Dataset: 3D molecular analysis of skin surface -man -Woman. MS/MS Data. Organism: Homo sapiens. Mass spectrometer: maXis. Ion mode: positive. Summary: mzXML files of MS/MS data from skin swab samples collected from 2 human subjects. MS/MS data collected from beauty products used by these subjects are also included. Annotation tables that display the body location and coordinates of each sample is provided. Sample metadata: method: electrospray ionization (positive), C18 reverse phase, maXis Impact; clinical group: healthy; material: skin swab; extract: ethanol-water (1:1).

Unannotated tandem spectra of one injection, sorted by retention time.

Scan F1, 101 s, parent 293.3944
291.0820 / 999,
140.0460 / 399,
249.0801 / 394,
104.0914 / 266,
179.0255 / 244,
160.1322 / 240,
123.0442 / 236,
235.1248 / 236,
189.0717 / 232,
139.0384 / 227,
160.0653 / 223,
167.0424 / 214,
273.0148 / 214,
131.9762 / 201,
163.0394 / 197,
171.9146 / 197,
167.1349 / 193,
132.1019 / 189

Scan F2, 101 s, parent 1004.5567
944.0027 / 999,
503.1529 / 456,
775.5673 / 408,
446.0507 / 392,
964.4887 / 376,
351.9134 / 360,
721.8281 / 312,
945.0367 / 304,
773.0480 / 272,
923.7966 / 272,
574.8879 / 248,
957.5124 / 248,
713.9326 / 240,
946.0087 / 208,
75.9946 / 184,
643.9073 / 176,
802.2978 / 176,
241.1367 / 152

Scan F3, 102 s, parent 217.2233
175.1069 / 999,
201.1463 / 816,
156.9540 / 766,
199.0972 / 716,
137.1298 / 649,
183.0930 / 649,
117.0667 / 616,
141.0935 / 600,
211.2082 / 500,
154.0214 / 466

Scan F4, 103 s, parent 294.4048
160.1308 / 999,
130.8312 / 422,
277.2127 / 413,
103.0566 / 376,
267.1289 / 376,
160.0552 / 357,
235.0882 / 302,
243.0376 / 275,
142.1210 / 257,
194.9914 / 247,
223.0879 / 211,
233.7873 / 211,
263.0309 / 165,
265.3336 / 137

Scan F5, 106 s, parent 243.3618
181.0467 / 999,
204.9913 / 708,
167.9799 / 672,
129.1164 / 654,
183.1006 / 654,
171.0627 / 618,
180.0547 / 618,
205.1937 / 581,
195.0583 / 472,
178.8207 / 182

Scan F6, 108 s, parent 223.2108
153.9624 / 999,
200.9887 / 999,
104.0489 / 980,
161.1095 / 980,
174.0767 / 903,
183.9876 / 884,
179.0737 / 807,
142.0878 / 787,
210.9657 / 749,
190.1186 / 730,
204.0923 / 730,
186.1586 / 711,
213.1156 / 692,
203.0362 / 653,
95.0521 / 634,
165.9771 / 634,
208.1430 / 615,
179.9935 / 576

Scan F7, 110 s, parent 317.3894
315.2482 / 999,
216.1149 / 859,
281.1761 / 859,
309.1729 / 824,
265.0034 / 771,
124.9809 / 683,
279.2244 / 614,
227.0853 / 596,
118.0851 / 543,
263.0893 / 491,
281.2362 / 473,
255.0255 / 368,
284.1099 / 228

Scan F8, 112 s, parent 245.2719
186.1094 / 999,
231.1511 / 948,
95.0519 / 898,
111.0807 / 796,
123.0839 / 779,
211.0608 / 779,
225.0717 / 762,
143.1334 / 694,
207.1334 / 660,
243.0936 / 610,
240.2139 / 186

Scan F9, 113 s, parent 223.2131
141.9694 / 999,
177.0703 / 736,
119.9931 / 641,
180.0482 / 578,
205.0762 / 557,
159.9740 / 547,
112.9800 / 536,
179.9895 / 536,
207.1158 / 494,
179.0377 / 473,
131.0044 / 463,
182.9972 / 452,
206.0976 / 452,
207.0643 / 442,
128.9580 / 410,
175.0031 / 410,
175.0321 / 378,
181.9704 / 305

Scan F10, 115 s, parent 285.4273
226.1328 / 999,
257.2650 / 652,
167.1182 / 547,
283.0961 / 536,
139.0147 / 494,
182.0885 / 494,
107.0903 / 473,
165.0744 / 452,
219.2235 / 452,
199.1753 / 442,
211.0201 / 431,
265.2798 / 400,
200.2072 / 389,
225.1154 / 379,
223.1029 / 358,
245.0401 / 347,
194.0085 / 326,
226.1687 / 315

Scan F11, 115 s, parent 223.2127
158.8343 / 999,
137.1322 / 981,
164.9634 / 875,
189.1320 / 857,
93.0567 / 839,
221.1487 / 785,
165.0528 / 732,
159.9698 / 714,
141.9550 / 696,
112.9824 / 678,
159.0274 / 678,
182.9719 / 678,
184.9224 / 678,
193.1565 / 678,
205.0198 / 660,
207.0963 / 642,
147.1148 / 589,
115.9714 / 553

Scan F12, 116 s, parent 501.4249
429.9773 / 999,
225.1016 / 935,
445.1152 / 850,
343.1117 / 829,
291.0980 / 765,
487.2049 / 765,
440.2789 / 744,
321.1078 / 680,
303.1290 / 638,
414.0366 / 489,
499.0020 / 468,
221.1368 / 404,
322.1605 / 404,
318.0487 / 128,
184.9224 / 106

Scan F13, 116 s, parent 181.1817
141.9561 / 999,
139.9614 / 365,
161.0335 / 307,
107.0476 / 282,
165.1270 / 282,
96.9018 / 269,
119.0818 / 250,
159.9673 / 250,
105.0681 / 243,
162.0907 / 243,
165.0861 / 77

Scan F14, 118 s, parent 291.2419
139.0375 / 999,
123.0415 / 523,
147.0415 / 460,
127.0379 / 390,
109.0288 / 331,
107.0475 / 310,
124.0505 / 278,
289.2980 / 256,
75.9859 / 246,
208.0767 / 246,
273.2124 / 246,
143.0477 / 240,
149.0493 / 240,
160.0578 / 240,
115.0496 / 235,
123.0555 / 230,
160.1407 / 224,
135.0501 / 219

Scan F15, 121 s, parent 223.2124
141.9536 / 999,
178.1137 / 746,
202.0619 / 706,
173.0385 / 693,
171.1227 / 639,
137.0228 / 599,
159.8742 / 559,
77.9497 / 519,
207.0563 / 519,
179.0070 / 480,
182.9068 / 453,
219.0764 / 426,
199.9518 / 413,
177.0027 / 400,
115.0497 / 386,
120.0217 / 240,
207.0935 / 173,
179.0975 / 146

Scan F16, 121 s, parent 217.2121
174.9887 / 999,
144.0849 / 698,
215.1098 / 698,
184.1171 / 682,
152.9689 / 634,
215.2003 / 619,
131.9260 / 603,
183.0975 / 555,
178.9804 / 540,
173.0725 / 523,
131.0021 / 444,
191.1569 / 254

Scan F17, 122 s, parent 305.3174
137.0567 / 999,
285.2849 / 451,
173.0542 / 392,
268.0699 / 370,
274.1176 / 363,
278.2145 / 355,
167.8587 / 340,
198.0627 / 303,
122.0223 / 296,
215.0311 / 289,
131.0021 / 274,
127.0335 / 266,
245.0864 / 266,
122.0378 / 252,
153.0624 / 252,
152.9566 / 237,
169.0622 / 185,
289.0851 / 178

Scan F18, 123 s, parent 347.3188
185.0774 / 999,
125.0607 / 234,
140.0464 / 127,
259.0613 / 118,
154.0641 / 116,
317.1061 / 109,
345.1422 / 109,
153.0516 / 107,
147.0402 / 100,
228.0461 / 100,
328.1853 / 97,
285.1442 / 93,
164.0424 / 86,
329.0655 / 86,
126.0756 / 83,
170.0522 / 81,
139.0403 / 76,
290.1454 / 74

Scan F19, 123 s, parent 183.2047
165.0894 / 999,
141.9566 / 441,
109.0270 / 284,
95.0851 / 259,
125.0545 / 213,
160.9682 / 203,
142.9576 / 198,
133.9404 / 188,
95.0463 / 172,
123.0798 / 172,
166.1157 / 172,
111.0432 / 157,
124.9677 / 147,
146.9944 / 142,
79.0517 / 86,
113.9640 / 86,
114.9602 / 86,
92.1226 / 46

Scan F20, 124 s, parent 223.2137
126.1538 / 999,
205.1284 / 958,
131.0751 / 938,
197.1623 / 877,
203.0363 / 877,
211.9496 / 856,
137.0952 / 714,
189.1268 / 673,
199.0162 / 632

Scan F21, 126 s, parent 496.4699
185.0800 / 999,
281.0982 / 663,
154.0636 / 487,
97.0273 / 437,
187.9628 / 428,
369.0910 / 420,
489.8573 / 411,
311.1096 / 395,
481.0847 / 395,
125.0633 / 386,
146.0766 / 386,
227.0135 / 386,
265.0651 / 378,
231.9204 / 369,
317.1412 / 369,
329.1301 / 369,
279.0749 / 361,
226.9655 / 336

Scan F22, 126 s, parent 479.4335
227.0914 / 999,
209.0789 / 897,
197.0840 / 846,
185.0787 / 703,
208.0855 / 601,
400.0592 / 601,
281.1016 / 591,
258.1043 / 571,
460.0910 / 520,
317.1200 / 500,
170.0624 / 489,
293.0978 / 479,
253.0815 / 469,
369.9669 / 469,
275.0772 / 459,
137.0601 / 428,
251.0923 / 428,
263.1024 / 428

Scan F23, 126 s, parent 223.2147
196.0741 / 999,
148.9257 / 868,
200.9886 / 818,
221.0897 / 770,
202.0875 / 737,
195.1223 / 704,
130.0632 / 688,
113.0587 / 655,
141.9577 / 655,
97.9664 / 606,
221.0335 / 573,
208.9388 / 508,
122.1015 / 442

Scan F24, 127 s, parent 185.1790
141.9589 / 999,
153.0630 / 620,
155.0356 / 610,
166.1085 / 557,
126.0665 / 525,
107.0476 / 515,
125.0542 / 494,
154.0608 / 494,
79.8959 / 473,
145.9275 / 473,
110.0389 / 463,
141.9766 / 441,
83.9403 / 431,
155.0629 / 431,
142.9574 / 420,
88.8895 / 400,
155.1050 / 400,
113.9596 / 357

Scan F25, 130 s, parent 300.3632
137.0609 / 999,
283.1716 / 907,
110.9971 / 315,
211.0585 / 271,
268.0676 / 271,
185.0853 / 267,
241.0356 / 252,
283.2057 / 252,
259.0675 / 247,
181.0632 / 242,
224.9769 / 238,
197.0759 / 228,
235.1348 / 228,
256.0598 / 228,
223.1006 / 223,
255.0674 / 223,
258.0889 / 218,
275.9166 / 218

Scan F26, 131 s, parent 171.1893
169.0493 / 999,
155.1047 / 868,
151.9472 / 676,
126.9588 / 626,
93.0358 / 585,
125.0994 / 585,
148.0555 / 565,
158.9626 / 545,
137.0184 / 525,
126.0244 / 505,
130.0067 / 464,
141.0597 / 454,
153.0184 / 454,
111.0432 / 444,
113.0123 / 444,
110.9804 / 394,
169.0559 / 363,
130.9727 / 343

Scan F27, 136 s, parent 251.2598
160.9933 / 999,
221.0926 / 618,
213.1213 / 571,
125.0610 / 559,
232.0780 / 559,
226.0611 / 500,
169.0571 / 488,
96.0927 / 464,
111.1185 / 452,
174.1449 / 452,
155.1051 / 416,
217.1048 / 309,
206.1097 / 155,
247.2687 / 71

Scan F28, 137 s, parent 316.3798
209.0811 / 999,
263.0909 / 631,
123.1172 / 584,
117.0712 / 575,
155.0413 / 565,
164.0168 / 565,
197.0806 / 528,
185.0878 / 509,
201.1044 / 509,
117.0410 / 500,
273.0712 / 500,
194.0550 / 490,
207.0307 / 480,
170.0573 / 471,
161.0615 / 462,
223.1032 / 462,
152.0672 / 453,
281.1076 / 453

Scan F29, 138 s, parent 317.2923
281.1017 / 999,
227.0904 / 772,
299.1032 / 475,
114.1062 / 439,
185.0787 / 425,
174.0687 / 418,
173.1301 / 411,
123.0399 / 369,
181.0601 / 369,
124.0550 / 361,
164.0447 / 361,
264.0984 / 361,
263.0888 / 354,
208.0682 / 347,
299.0551 / 333,
315.6759 / 333,
123.1238 / 326,
209.0804 / 326

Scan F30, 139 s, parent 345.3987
185.0802 / 999,
153.0522 / 528,
125.0613 / 515,
327.2057 / 490,
269.1168 / 364,
294.1343 / 364,
209.0913 / 358,
133.0836 / 339,
223.1387 / 320,
309.1450 / 320,
109.0247 / 308,
182.0682 / 308,
265.1363 / 295,
139.0352 / 289,
246.1467 / 283,
103.0709 / 270,
111.0430 / 258,
154.0623 / 258

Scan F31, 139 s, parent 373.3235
249.0616 / 999,
271.0232 / 917,
357.2041 / 917,
127.0447 / 897,
116.0679 / 815,
177.0531 / 815,
132.0998 / 795,
223.0525 / 795,
355.0938 / 754,
268.9079 / 693,
371.2041 / 652,
110.0702 / 632,
311.0511 / 428,
348.6776 / 326

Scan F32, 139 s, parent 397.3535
226.9954 / 999,
167.0760 / 916,
345.1236 / 866,
89.1091 / 832,
176.1223 / 783,
315.3542 / 783,
288.0306 / 766,
310.2130 / 733,
197.1286 / 716,
201.0083 / 700,
136.0719 / 666,
223.0317 / 666,
374.2734 / 650,
157.1013 / 633,
185.0795 / 616,
395.1591 / 599,
330.9990 / 566,
141.0228 / 549

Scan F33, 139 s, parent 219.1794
217.1012 / 999,
212.0160 / 545,
189.8525 / 463,
175.0019 / 381,
175.1414 / 372,
173.0804 / 354,
184.0442 / 300,
211.2027 / 300,
217.0795 / 300,
130.0065 / 291,
155.1050 / 236,
161.1043 / 200,
175.0572 / 82,
90.8995 / 45

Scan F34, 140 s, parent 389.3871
387.1070 / 999,
370.4417 / 919,
248.2208 / 879,
343.0678 / 879,
251.1827 / 839,
365.0273 / 839,
161.0640 / 819,
281.0462 / 819,
299.0793 / 819,
198.2281 / 799,
335.1279 / 799,
149.0253 / 779,
186.1096 / 779,
315.0753 / 779,
387.1637 / 759,
176.1515 / 719,
243.0814 / 719,
257.1143 / 699

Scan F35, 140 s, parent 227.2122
209.0807 / 999,
225.0988 / 763,
225.0660 / 629,
166.9655 / 572,
195.0668 / 561,
207.1738 / 561,
206.0612 / 550,
141.0559 / 539,
163.0321 / 539,
101.0708 / 494,
142.1000 / 483,
191.0580 / 483,
136.0742 / 471,
181.0468 / 471,
128.9492 / 460,
203.0674 / 460,
207.1165 / 460,
211.1359 / 460

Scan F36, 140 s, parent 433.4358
400.8636 / 999,
219.0147 / 835,
371.0240 / 817,
240.1001 / 799,
274.0189 / 799,
330.9810 / 799,
373.1196 / 799,
284.1133 / 781,
186.0771 / 763,
209.0280 / 763,
294.1685 / 763,
241.1062 / 745,
387.0062 / 727,
209.0741 / 708,
115.0882 / 672,
417.1157 / 654,
205.1112 / 635,
243.0597 / 635

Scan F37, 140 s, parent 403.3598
209.0809 / 999,
295.0462 / 704,
173.0752 / 678,
218.0440 / 678,
381.0792 / 640,
372.9928 / 627,
386.2003 / 615,
123.0444 / 602,
205.0456 / 576,
278.0222 / 538,
393.9617 / 538,
220.0731 / 525,
387.1589 / 525,
164.1518 / 500,
169.0778 / 500,
333.1275 / 474,
382.2493 / 474,
227.1064 / 435

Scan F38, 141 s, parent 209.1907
107.0827 / 999,
144.9566 / 874,
149.0618 / 856,
179.0312 / 856,
143.9561 / 785,
137.0975 / 732,
193.0020 / 732,
167.1404 / 678,
122.9650 / 607,
123.1195 / 607,
191.1434 / 607,
149.1322 / 571,
151.0356 / 571,
153.0872 / 553,
162.1289 / 535,
191.9530 / 500,
150.8917 / 375,
203.9076 / 107

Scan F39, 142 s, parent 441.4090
167.0684 / 999,
365.6968 / 888,
171.1020 / 749,
234.1804 / 749,
357.0615 / 708,
401.0948 / 694,
265.0037 / 652,
185.0363 / 639,
434.1842 / 639,
223.0973 / 611,
282.0479 / 611,
103.0508 / 569,
225.8519 / 569,
396.1766 / 569,
139.9992 / 555,
162.0251 / 555,
399.2201 / 555,
425.2215 / 541

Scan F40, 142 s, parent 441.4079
257.0732 / 999,
365.0315 / 981,
244.0661 / 886,
362.1291 / 867,
241.1436 / 849,
139.0381 / 810,
179.0020 / 810,
413.2524 / 792,
116.0680 / 773,
277.1042 / 698,
413.6893 / 698,
165.0915 / 679,
278.0922 / 641,
239.0563 / 622,
307.1406 / 603,
422.2073 / 584,
364.2070 / 509,
399.0614 / 490

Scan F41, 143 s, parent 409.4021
142.0527 / 999,
213.0577 / 913,
347.1305 / 861,
361.6711 / 844,
251.1199 / 827,
393.0503 / 775,
229.0178 / 758,
281.1532 / 758,
313.1924 / 758,
327.0905 / 723,
407.1952 / 655,
301.1305 / 637,
311.0937 / 620,
393.2042 / 620,
86.0186 / 603,
234.9577 / 586,
261.1761 / 586,
278.0590 / 586

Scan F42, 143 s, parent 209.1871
142.0242 / 999,
150.1424 / 999,
164.0246 / 963,
200.1322 / 928,
135.0781 / 785,
169.1189 / 767,
125.0968 / 678,
193.0463 / 624,
166.0696 / 571,
164.0424 / 374

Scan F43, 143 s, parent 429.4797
411.2200 / 999,
366.1577 / 593,
98.9755 / 572,
352.0412 / 520,
261.1408 / 510,
104.9399 / 468,
354.7119 / 468,
277.1108 / 458,
413.1432 / 416,
405.1941 / 385,
412.2277 / 375,
287.1402 / 364,
188.0694 / 354,
393.2476 / 354,
207.0537 / 343,
324.2323 / 312,
315.0721 / 302,
344.1267 / 302

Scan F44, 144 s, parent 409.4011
288.2609 / 999,
362.7354 / 967,
211.1048 / 904,
287.6936 / 872,
155.0137 / 825,
134.9996 / 777,
375.2565 / 761,
181.0471 / 713,
355.0458 / 713,
365.1382 / 713,
219.7961 / 666,
397.1957 / 666,
162.0658 / 650,
290.0847 / 650,
246.7813 / 634,
259.1512 / 634,
195.8266 / 618,
220.2684 / 618

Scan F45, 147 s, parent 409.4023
407.1906 / 999,
79.0127 / 772,
157.9681 / 759,
268.0825 / 746,
310.9673 / 719,
218.1147 / 693,
210.0853 / 679,
339.1287 / 639,
201.0876 / 613,
192.0496 / 586,
390.2190 / 586,
233.0644 / 573,
336.6525 / 559,
199.0640 / 533,
209.0771 / 519,
349.1649 / 519,
124.0352 / 506,
394.1279 / 506

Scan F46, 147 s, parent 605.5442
441.0315 / 999,
326.1707 / 921,
181.0483 / 812,
435.1053 / 796,
327.1788 / 781,
153.0528 / 749,
377.1588 / 749,
263.9683 / 734,
518.0858 / 718,
216.0742 / 671,
325.0999 / 656,
409.1891 / 656,
308.6768 / 640,
562.6275 / 640,
557.0110 / 624,
385.2080 / 562,
603.2175 / 531,
486.5297 / 515

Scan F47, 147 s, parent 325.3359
323.1426 / 999,
223.9750 / 550,
209.0800 / 495,
262.0869 / 449,
285.2788 / 449,
105.0704 / 440,
183.1036 / 440,
308.9949 / 431,
211.1075 / 422,
275.0412 / 422,
166.0952 / 412,
222.1444 / 385,
304.1176 / 385,
261.0700 / 376,
303.2958 / 376,
313.0409 / 376,
213.0722 / 367,
323.1106 / 358

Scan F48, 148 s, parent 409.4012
268.0822 / 999,
350.9743 / 758,
368.1860 / 582,
278.1054 / 538,
347.1490 / 505,
324.1535 / 494,
130.0838 / 483,
340.1005 / 483,
362.1139 / 483,
124.0397 / 461,
251.1230 / 461,
147.1030 / 439,
209.0772 / 428,
301.0338 / 428,
237.1067 / 417,
339.0591 / 417,
324.1929 / 406,
249.1499 / 395

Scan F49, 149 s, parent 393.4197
348.0839 / 999,
379.2485 / 999,
330.1746 / 921,
373.1151 / 921,
209.0761 / 901,
373.0778 / 882,
182.0846 / 862,
184.0688 / 862,
189.0913 / 862,
373.1892 / 862,
183.0821 / 803,
167.0685 / 784,
309.1070 / 764,
335.1064 / 764,
281.0565 / 705,
331.1153 / 705,
377.1821 / 705,
281.7007 / 686

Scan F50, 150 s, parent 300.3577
298.0929 / 999,
259.1159 / 923,
193.1355 / 832,
268.0705 / 802,
279.0587 / 802,
153.1267 / 787,
239.1517 / 741,
240.1405 / 741,
110.0599 / 711,
283.2625 / 711,
99.0468 / 696,
202.0878 / 696,
121.0618 / 681,
223.1302 / 681,
282.0548 / 666,
129.9160 / 635,
123.1152 / 621,
284.1473 / 621

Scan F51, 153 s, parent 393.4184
331.1011 / 999,
285.0907 / 943,
337.1642 / 943,
234.0864 / 924,
355.0458 / 924,
134.0695 / 888,
125.0657 / 851,
161.0567 / 832,
250.1845 / 832,
361.1002 / 795,
243.0695 / 777,
303.1333 / 777,
378.3194 / 777,
376.1436 / 703,
372.8898 / 684,
391.2224 / 592,
283.1488 / 555,
364.1238 / 296

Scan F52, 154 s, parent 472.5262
455.2474 / 999,
456.2532 / 689,
133.0829 / 262,
178.1165 / 237,
261.1291 / 237,
147.1126 / 193,
248.1301 / 190,
304.2495 / 190,
455.1538 / 190,
315.0578 / 186,
470.1735 / 186,
155.0705 / 182,
432.2420 / 182,
213.0983 / 171,
217.1079 / 171,
375.0711 / 168,
189.9870 / 164,
378.1011 / 160

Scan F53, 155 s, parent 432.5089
415.2503 / 999,
416.2569 / 277,
340.0673 / 239,
303.0914 / 210,
417.2136 / 210,
242.1054 / 206,
248.1333 / 198,
195.1392 / 194,
354.0488 / 194,
184.7740 / 190,
133.0897 / 186,
309.1803 / 178,
365.0694 / 169,
177.1077 / 165,
430.2463 / 157,
412.1487 / 153,
426.1577 / 149,
229.1231 / 140

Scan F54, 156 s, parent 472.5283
455.2477 / 999,
456.2491 / 240,
221.1351 / 234,
469.1912 / 160,
425.1478 / 130,
437.2413 / 115,
261.1282 / 105,
347.0896 / 103,
129.1211 / 101,
267.1849 / 101,
149.0812 / 99,
337.8949 / 97,
454.1271 / 97,
217.1021 / 92,
235.0369 / 86,
351.1942 / 86,
270.0089 / 84,
411.2121 / 84

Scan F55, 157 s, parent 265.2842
209.1134 / 999,
145.0733 / 708,
133.0278 / 656,
257.0764 / 646,
129.0665 / 614,
157.0741 / 604,
229.1051 / 541,
185.9904 / 531,
201.0312 / 520,
234.9821 / 520,
159.0779 / 510,
181.1180 / 500,
186.0529 / 500,
248.0017 / 479,
245.1117 / 437,
175.0706 / 417,
257.1753 / 406,
203.0619 / 396

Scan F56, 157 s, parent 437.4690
263.0930 / 999,
178.1724 / 844,
334.0909 / 809,
418.2467 / 775,
353.1322 / 707,
375.1444 / 707,
422.7103 / 655,
435.2673 / 603,
355.9271 / 586,
304.0865 / 551,
239.1178 / 517,
298.1512 / 517,
255.1244 / 500,
393.3423 / 500,
214.0143 / 448,
120.0415 / 431,
185.0608 / 413,
431.6756 / 345

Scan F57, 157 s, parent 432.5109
415.2545 / 999,
416.2535 / 561,
265.1593 / 322,
373.0893 / 239,
266.1712 / 235,
228.9124 / 219,
281.0865 / 199,
127.0382 / 187,
177.1142 / 187,
353.2145 / 183,
361.1831 / 179,
407.2554 / 171,
285.1342 / 167,
241.1559 / 163,
430.2712 / 163,
133.0990 / 159,
233.0796 / 159,
385.2283 / 159

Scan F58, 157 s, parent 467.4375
154.1280 / 999,
283.1486 / 919,
397.9690 / 772,
107.0869 / 759,
119.0864 / 679,
92.9226 / 666,
325.1537 / 626,
160.0884 / 586,
379.1826 / 572,
145.0499 / 559,
135.1175 / 533,
163.0932 / 533,
153.1267 / 519,
251.0600 / 493,
174.0663 / 466,
269.1270 / 466,
324.2681 / 466,
465.7211 / 466

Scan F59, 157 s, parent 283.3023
281.1328 / 999,
265.1384 / 440,
258.2581 / 360,
187.1754 / 325,
123.0511 / 320,
112.9679 / 297,
95.0463 / 291,
247.2471 / 291,
178.1113 / 285,
194.0290 / 280,
242.0776 / 280,
155.0235 / 274,
227.0737 / 274,
151.0067 / 263,
205.1912 / 257,
189.0941 / 251,
249.1467 / 251,
168.1814 / 234

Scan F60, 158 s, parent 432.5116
415.2543 / 999,
417.2576 / 232,
416.2603 / 188,
191.0721 / 134,
137.0440 / 131,
424.7298 / 123,
371.1358 / 120,
309.1491 / 110,
283.1621 / 107,
401.9885 / 107,
294.0768 / 105,
390.1329 / 105,
177.1143 / 101,
189.0531 / 101,
415.1708 / 101,
221.1372 / 99,
328.2128 / 99,
301.3517 / 96
